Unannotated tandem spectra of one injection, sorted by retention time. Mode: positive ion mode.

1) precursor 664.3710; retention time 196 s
strong (>30%): 664.371
weak (<5%): 112.048 142.062 172.122 237.157 275.066 501.295 502.305 662.357 662.402

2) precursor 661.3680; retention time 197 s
strong (>30%): 661.365
weak (<5%): 155.071 156.080 199.096 214.121 243.121 259.119 331.178 419.234 463.259

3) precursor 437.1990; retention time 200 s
strong (>30%): 437.203
medium (5-30%): 135.079 238.154 249.831 303.125
weak (<5%): 93.076 99.047 150.046 242.098 345.844

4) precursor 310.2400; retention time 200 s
strong (>30%): 209.878 227.890
medium (5-30%): 167.064 192.878 210.883 211.877 250.903
weak (<5%): 185.074 228.890 229.886

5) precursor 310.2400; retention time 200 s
strong (>30%): 209.877 227.888
medium (5-30%): 210.881 211.882 228.891 250.901
weak (<5%): 166.059 245.898

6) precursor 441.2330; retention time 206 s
strong (>30%): 441.231
medium (5-30%): 88.024 127.034 142.074 172.079 176.070 182.172 215.097 217.118 337.173

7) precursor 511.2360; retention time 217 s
strong (>30%): 407.222
medium (5-30%): 115.059 117.069 129.076 155.086 159.123 237.131 241.088 408.226
weak (<5%): 410.228

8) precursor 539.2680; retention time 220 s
strong (>30%): 407.226
medium (5-30%): 91.055 107.089 153.077 200.157 363.214 364.203 389.222 408.228 485.771

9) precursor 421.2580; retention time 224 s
strong (>30%): 421.261
medium (5-30%): 161.100 339.673 346.022
weak (<5%): 98.982 125.044 178.056 274.127 330.992 414.059

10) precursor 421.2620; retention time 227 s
strong (>30%): 421.266
medium (5-30%): 81.070 329.196 335.668 388.063
weak (<5%): 119.091 318.003 328.850 368.034 409.722

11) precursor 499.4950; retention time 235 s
strong (>30%): 88.078 242.254
medium (5-30%): 230.255 231.015 243.260 286.125 415.103
weak (<5%): 75.069 133.076 225.168

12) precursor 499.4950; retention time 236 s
strong (>30%): 88.079 242.254
medium (5-30%): 174.051 212.249 212.260 242.878 243.254 289.860 334.797 459.333

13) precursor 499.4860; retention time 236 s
strong (>30%): 88.079 242.251
medium (5-30%): 198.100 211.173 212.240 222.116 243.264 312.094 425.795 443.815

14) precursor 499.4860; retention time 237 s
strong (>30%): 88.079 242.253
medium (5-30%): 91.058 100.114 146.120 162.060 243.260
weak (<5%): 83.086 157.029 334.032

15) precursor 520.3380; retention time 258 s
strong (>30%): 137.071 520.342
medium (5-30%): 152.038 221.088 248.100 298.809 308.120 426.783 432.131 465.005

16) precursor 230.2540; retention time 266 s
strong (>30%): 151.042
medium (5-30%): 77.041 95.054 96.056 105.041 106.047 108.021 128.114 152.048 178.043

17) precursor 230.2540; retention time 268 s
strong (>30%): 77.041 151.042
medium (5-30%): 67.053 93.050 95.050 105.031 108.020 118.044 140.069 152.044

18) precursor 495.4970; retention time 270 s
strong (>30%): 495.495
medium (5-30%): 140.108 240.234 266.248
weak (<5%): 116.075 124.079 212.246 236.257 268.267 350.229

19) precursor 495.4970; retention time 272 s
strong (>30%): 495.497
medium (5-30%): 266.252 284.266
weak (<5%): 108.083 112.079 140.102 212.243 264.228 327.304 486.173

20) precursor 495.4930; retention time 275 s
strong (>30%): 495.492
medium (5-30%): 212.241 266.248
weak (<5%): 98.059 107.052 128.111 193.076 254.250 316.810 447.297

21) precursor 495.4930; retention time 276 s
strong (>30%): 495.493
medium (5-30%): 184.076 212.246 248.247 266.253 369.327
weak (<5%): 140.109 191.011 210.964 264.238

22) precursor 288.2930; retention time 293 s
strong (>30%): 233.160 249.188
medium (5-30%): 103.061 105.070 106.090 147.091 175.063 175.080 250.183 250.196

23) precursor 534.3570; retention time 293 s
strong (>30%): 137.071 534.358
medium (5-30%): 101.029 210.112 249.080 318.323 392.276 416.084 423.151 456.790

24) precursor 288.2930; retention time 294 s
strong (>30%): 233.158 249.189
medium (5-30%): 107.065 173.098 175.080 176.081 203.110 217.131 218.121 250.181

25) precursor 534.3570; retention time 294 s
strong (>30%): 534.356
medium (5-30%): 118.974 137.073 138.076 147.058 290.106 308.118 420.273 456.782 474.817

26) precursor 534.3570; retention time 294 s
strong (>30%): 137.071 474.815 534.359
medium (5-30%): 290.111 341.023 378.231 392.284 456.806 475.822 477.274

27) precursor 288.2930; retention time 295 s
strong (>30%): 233.157 249.189
medium (5-30%): 106.089 129.076 139.003 157.057 191.111 203.112 203.144 249.176

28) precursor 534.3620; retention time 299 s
strong (>30%): 137.073 534.360
medium (5-30%): 152.110 308.106 308.131 374.275 457.804 458.814 475.806 476.797

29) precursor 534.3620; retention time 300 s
strong (>30%): 137.072 534.356
medium (5-30%): 138.072 152.039 271.119 308.127 309.129 474.809 475.804 476.810

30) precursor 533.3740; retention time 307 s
strong (>30%): 533.366
medium (5-30%): 137.074 150.097 156.864 202.087 292.113 392.295 458.791 475.797 504.283

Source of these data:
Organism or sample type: Bacillus velezensis and Gaeumannomyces graminis
MS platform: Xevo G2 Q-Tof
Preparation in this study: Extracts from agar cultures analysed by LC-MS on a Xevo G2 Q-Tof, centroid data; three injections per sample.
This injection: treatment: co-culture with G. graminis; setting: co-culture zone, B. velezensis side
Study: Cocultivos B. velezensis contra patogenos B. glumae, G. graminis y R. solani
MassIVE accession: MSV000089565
